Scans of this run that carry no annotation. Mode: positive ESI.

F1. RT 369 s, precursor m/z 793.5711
Vs, 50-100%:
782.571 / 184.073
S, 15-50%:
783.573
M, 4-15%:
786.583 / 785.580 / 784.573 / 745.470 / 624.511 / 621.483 / 604.531 / 185.076
W, 0-4%:
787.574 / 759.570

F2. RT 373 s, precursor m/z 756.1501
Vs, 50-100%:
184.073
M, 4-15%:
185.076
W, 0-4%:
125.000

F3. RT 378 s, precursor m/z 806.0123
Vs, 50-100%:
785.585 / 784.580 / 184.072
S, 15-50%:
786.588
M, 4-15%:
747.492 / 623.495 / 185.075

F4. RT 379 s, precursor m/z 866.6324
Vs, 50-100%:
808.582
S, 15-50%:
866.633
M, 4-15%:
184.073

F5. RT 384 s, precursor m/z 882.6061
Vs, 50-100%:
605.550
S, 15-50%:
865.576

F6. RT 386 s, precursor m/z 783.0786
Vs, 50-100%:
184.073
M, 4-15%:
185.076
W, 0-4%:
781.070 / 734.564 / 124.999

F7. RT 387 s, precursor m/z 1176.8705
Vs, 50-100%:
1176.854 / 810.600 / 784.580 / 767.574 / 766.571 / 742.569
S, 15-50%:
811.599 / 809.595 / 808.582 / 796.575 / 785.586 / 772.574 / 743.579 / 184.072

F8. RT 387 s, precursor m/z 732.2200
Vs, 50-100%:
184.073
S, 15-50%:
185.076
M, 4-15%:
714.594 / 125.001
W, 0-4%:
730.270

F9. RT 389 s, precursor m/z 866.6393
Vs, 50-100%:
866.630 / 808.587
M, 4-15%:
810.588 / 184.073
W, 0-4%:
807.490 / 806.495 / 779.541 / 767.548 / 766.575 / 681.593 / 681.571 / 606.547 / 580.536

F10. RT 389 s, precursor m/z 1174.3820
Vs, 50-100%:
810.598 / 772.586 / 769.595 / 768.588
S, 15-50%:
811.604 / 796.562 / 794.568 / 790.571 / 785.584 / 784.588 / 773.587 / 743.574 / 734.573 / 184.074

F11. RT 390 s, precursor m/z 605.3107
Vs, 50-100%:
605.314
S, 15-50%:
575.308
M, 4-15%:
117.011
W, 0-4%:
588.482 / 570.454 / 441.281 / 403.239 / 347.168 / 338.282 / 337.271 / 286.251 / 285.245

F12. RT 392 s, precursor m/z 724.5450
Vs, 50-100%:
364.262 / 361.274
S, 15-50%:
583.504
M, 4-15%:
484.281 / 279.267 / 266.283 / 203.182
W, 0-4%:
706.507 / 438.289 / 337.275 / 269.228

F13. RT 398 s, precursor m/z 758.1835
Vs, 50-100%:
184.073
M, 4-15%:
185.076
W, 0-4%:
740.613 / 125.000

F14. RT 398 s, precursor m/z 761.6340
Vs, 50-100%:
184.072
S, 15-50%:
759.157 / 185.074
M, 4-15%:
497.342 / 184.960 / 124.999 / 86.098
W, 0-4%:
578.521 / 496.337

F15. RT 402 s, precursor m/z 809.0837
Vs, 50-100%:
750.513 / 749.507 / 625.515 / 184.072
S, 15-50%:
809.078 / 788.612 / 786.597 / 626.519 / 603.532
M, 4-15%:
789.604 / 787.604 / 604.534 / 579.537 / 146.981

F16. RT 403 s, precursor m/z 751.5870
Vs, 50-100%:
610.526 / 391.281 / 390.277 / 362.278 / 361.274
M, 4-15%:
733.534 / 609.518 / 485.285 / 484.280 / 388.293 / 387.289 / 364.260 / 269.226 / 203.178

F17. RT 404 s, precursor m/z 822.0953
Vs, 50-100%:
811.597 / 810.600 / 184.073
S, 15-50%:
822.086
M, 4-15%:
813.608 / 812.604 / 774.508 / 773.512 / 650.513 / 649.517 / 185.076
W, 0-4%:
124.999

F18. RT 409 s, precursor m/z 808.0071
Vs, 50-100%:
787.602 / 786.599 / 184.073
S, 15-50%:
788.604
M, 4-15%:
749.508 / 625.517 / 185.077

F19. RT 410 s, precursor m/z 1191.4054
Vs, 50-100%:
786.598
S, 15-50%:
810.595 / 809.580 / 808.577 / 787.602
M, 4-15%:
788.606 / 184.072
W, 0-4%:
836.613 / 811.602 / 750.512 / 749.513 / 625.507

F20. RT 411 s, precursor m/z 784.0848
Vs, 50-100%:
184.073
M, 4-15%:
185.076
W, 0-4%:
784.082 / 775.599 / 125.001

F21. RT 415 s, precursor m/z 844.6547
Vs, 50-100%:
786.601
S, 15-50%:
184.073

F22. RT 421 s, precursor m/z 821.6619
Vs, 50-100%:
763.606 / 184.074
S, 15-50%:
813.619 / 812.615 / 185.077
M, 4-15%:
819.001 / 762.603

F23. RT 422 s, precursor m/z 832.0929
Vs, 50-100%:
832.089
S, 15-50%:
773.489 / 184.072
M, 4-15%:
821.637 / 812.634 / 812.599 / 810.599 / 774.592 / 773.657 / 773.629 / 773.599 / 649.516 / 528.345 / 507.361

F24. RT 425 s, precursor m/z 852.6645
Vs, 50-100%:
794.605
S, 15-50%:
184.073
M, 4-15%:
765.610
W, 0-4%:
764.604

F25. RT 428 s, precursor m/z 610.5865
Vs, 50-100%:
610.587 / 575.492
S, 15-50%:
593.501 / 59.063
M, 4-15%:
339.280 / 338.277 / 337.273 / 313.263 / 312.262 / 311.256
W, 0-4%:
592.560 / 573.490 / 369.354 / 264.264

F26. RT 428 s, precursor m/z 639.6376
Vs, 50-100%:
639.637
S, 15-50%:
88.113
M, 4-15%:
622.315 / 552.532 / 534.525
W, 0-4%:
637.616 / 637.578 / 510.202 / 504.504 / 282.278 / 264.272

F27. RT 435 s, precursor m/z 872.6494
Vs, 50-100%:
872.656 / 814.633
S, 15-50%:
785.653 / 184.073

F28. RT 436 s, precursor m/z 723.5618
Vs, 50-100%:
723.562 / 582.542
S, 15-50%:
581.542 / 580.535
W, 0-4%:
661.470

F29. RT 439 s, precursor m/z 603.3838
Vs, 50-100%:
88.113
S, 15-50%:
585.597 / 89.115
M, 4-15%:
585.578 / 213.161 / 171.103

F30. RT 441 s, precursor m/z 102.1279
Vs, 50-100%:
102.130 / 60.048
S, 15-50%:
60.085
W, 0-4%:
84.085 / 74.100 / 58.068

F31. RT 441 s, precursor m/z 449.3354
Vs, 50-100%:
449.340 / 59.064
M, 4-15%:
419.311
W, 0-4%:
419.813 / 410.306 / 350.341 / 250.254 / 162.947

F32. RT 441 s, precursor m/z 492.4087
Vs, 50-100%:
492.403 / 102.129
S, 15-50%:
475.294
M, 4-15%:
363.181 / 307.106 / 60.083
W, 0-4%:
419.222 / 391.280 / 149.031 / 101.111

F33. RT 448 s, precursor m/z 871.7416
Vs, 50-100%:
813.681
S, 15-50%:
871.741 / 813.628 / 812.562 / 784.584 / 184.073
M, 4-15%:
688.560 / 219.174
W, 0-4%:
821.651 / 815.595 / 799.684 / 686.586 / 185.075

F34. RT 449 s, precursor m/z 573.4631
Vs, 50-100%:
573.459
S, 15-50%:
538.491 / 59.063
M, 4-15%:
556.504 / 314.283 / 313.272 / 300.259 / 299.261
W, 0-4%:
538.530 / 384.316 / 328.292 / 285.238 / 181.101 / 81.069

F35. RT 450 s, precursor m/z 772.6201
Vs, 50-100%:
772.615
S, 15-50%:
631.567
M, 4-15%:
184.073

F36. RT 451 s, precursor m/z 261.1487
Vs, 50-100%:
99.979 / 98.976
S, 15-50%:
244.124 / 201.069 / 160.033 / 159.999 / 159.032 / 141.007 / 139.996
M, 4-15%:
177.071 / 159.000

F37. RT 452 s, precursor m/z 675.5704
Vs, 50-100%:
675.564
M, 4-15%:
184.070 / 59.064
W, 0-4%:
658.508 / 657.628 / 640.625 / 617.195 / 615.513 / 615.493 / 615.466 / 563.332 / 413.264 / 324.194 / 323.170

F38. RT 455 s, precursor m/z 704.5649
Vs, 50-100%:
704.560
S, 15-50%:
313.273
M, 4-15%:
563.535 / 392.289 / 184.072
W, 0-4%:
702.328 / 307.304 / 294.315 / 185.077

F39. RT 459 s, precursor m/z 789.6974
Vs, 50-100%:
184.073
S, 15-50%:
186.078 / 185.076
M, 4-15%:
787.154 / 771.664
W, 0-4%:
125.000

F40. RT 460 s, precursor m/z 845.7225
Vs, 50-100%:
787.669
S, 15-50%:
845.718 / 184.073

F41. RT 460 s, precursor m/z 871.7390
Vs, 50-100%:
813.685
S, 15-50%:
871.736
M, 4-15%:
184.073
W, 0-4%:
811.656

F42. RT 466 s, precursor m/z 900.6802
Vs, 50-100%:
900.678 / 813.684
M, 4-15%:
842.665 / 841.602 / 184.073

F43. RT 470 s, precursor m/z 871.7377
Vs, 50-100%:
813.685
S, 15-50%:
871.741
M, 4-15%:
811.666 / 766.661 / 184.073
W, 0-4%:
784.662 / 784.603 / 604.598

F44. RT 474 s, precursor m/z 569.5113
Vs, 50-100%:
551.507
S, 15-50%:
313.275

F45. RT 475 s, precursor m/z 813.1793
Vs, 50-100%:
184.073
S, 15-50%:
813.171 / 802.689 / 801.685
M, 4-15%:
795.667 / 765.597 / 764.606 / 764.578
W, 0-4%:
803.687 / 794.666 / 641.617 / 640.593 / 185.077

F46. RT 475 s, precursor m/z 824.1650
Vs, 50-100%:
765.597 / 764.595 / 640.600
S, 15-50%:
641.602
M, 4-15%:
824.167
W, 0-4%:
600.608

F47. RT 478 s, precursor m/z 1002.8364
Vs, 50-100%:
577.518 / 391.284
S, 15-50%:
1002.826 / 612.556
M, 4-15%:
595.525 / 339.289 / 313.273 / 279.159 / 261.149 / 149.023
W, 0-4%:
985.727 / 599.490 / 408.306 / 167.033

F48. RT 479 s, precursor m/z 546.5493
Vs, 50-100%:
546.545
S, 15-50%:
151.096
M, 4-15%:
89.059
W, 0-4%:
544.789 / 529.534 / 529.388 / 347.318 / 333.311 / 333.297 / 300.275 / 280.299 / 243.219 / 230.202 / 133.090

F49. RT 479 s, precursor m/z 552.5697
Vs, 50-100%:
552.571
S, 15-50%:
534.563 / 268.298
M, 4-15%:
550.815 / 535.547 / 534.526 / 284.298 / 264.269
W, 0-4%:
516.522 / 382.213 / 369.351 / 286.306 / 252.270 / 162.128

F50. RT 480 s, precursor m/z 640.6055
Vs, 50-100%:
605.543 / 340.294
S, 15-50%:
623.554 / 341.297 / 339.291
W, 0-4%:
604.543 / 603.538

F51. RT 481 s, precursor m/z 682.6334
Vs, 50-100%:
682.629
S, 15-50%:
88.113
M, 4-15%:
665.458 / 664.632 / 646.614 / 643.541
W, 0-4%:
665.570 / 647.564 / 643.516 / 609.381 / 577.558 / 553.333 / 369.358 / 59.062

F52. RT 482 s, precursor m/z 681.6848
Vs, 50-100%:
664.458
S, 15-50%:
608.392 / 552.326 / 59.062
M, 4-15%:
681.682 / 679.431 / 496.262 / 495.268 / 88.113 / 60.084 / 60.066
W, 0-4%:
602.611 / 551.318 / 439.202

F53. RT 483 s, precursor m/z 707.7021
Vs, 50-100%:
707.700
S, 15-50%:
88.113
M, 4-15%:
620.592 / 602.589
W, 0-4%:
690.572 / 689.603 / 667.218 / 630.610 / 606.518 / 584.565 / 280.268 / 264.271 / 262.250 / 87.091

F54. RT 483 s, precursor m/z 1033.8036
Vs, 50-100%:
643.527
S, 15-50%:
1033.803 / 413.266
M, 4-15%:
642.579

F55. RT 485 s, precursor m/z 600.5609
Vs, 50-100%:
600.565
S, 15-50%:
565.519 / 327.290 / 313.275
M, 4-15%:
383.318
W, 0-4%:
583.542 / 583.510 / 439.368 / 415.253 / 341.303 / 299.253 / 264.267 / 257.250 / 170.119

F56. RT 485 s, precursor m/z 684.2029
Vs, 50-100%:
684.203
S, 15-50%:
429.089
M, 4-15%:
475.004 / 355.068 / 341.020 / 281.047 / 221.088 / 207.030
W, 0-4%:
682.029 / 147.064 / 73.048

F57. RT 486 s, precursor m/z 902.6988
Vs, 50-100%:
902.699
S, 15-50%:
815.700
M, 4-15%:
184.073
W, 0-4%:
844.680 / 843.623 / 843.596

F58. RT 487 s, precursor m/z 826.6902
Vs, 50-100%:
815.698
S, 15-50%:
778.607 / 184.073
M, 4-15%:
816.704 / 654.617

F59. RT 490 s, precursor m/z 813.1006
Vs, 50-100%:
184.073
S, 15-50%:
632.636 / 628.544
M, 4-15%:
813.091 / 809.611 / 787.578 / 778.602 / 650.632 / 342.303 / 185.075
W, 0-4%:
786.578 / 264.254 / 86.104

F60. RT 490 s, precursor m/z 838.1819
Vs, 50-100%:
779.612 / 778.608 / 654.616
S, 15-50%:
838.183 / 655.620

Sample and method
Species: Homo sapiens
Sample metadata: clinical group: scleroderma with PAH; material: plasma; treatment: rest; method: reversed-phase LC-MS, positive mode, QTOF
Data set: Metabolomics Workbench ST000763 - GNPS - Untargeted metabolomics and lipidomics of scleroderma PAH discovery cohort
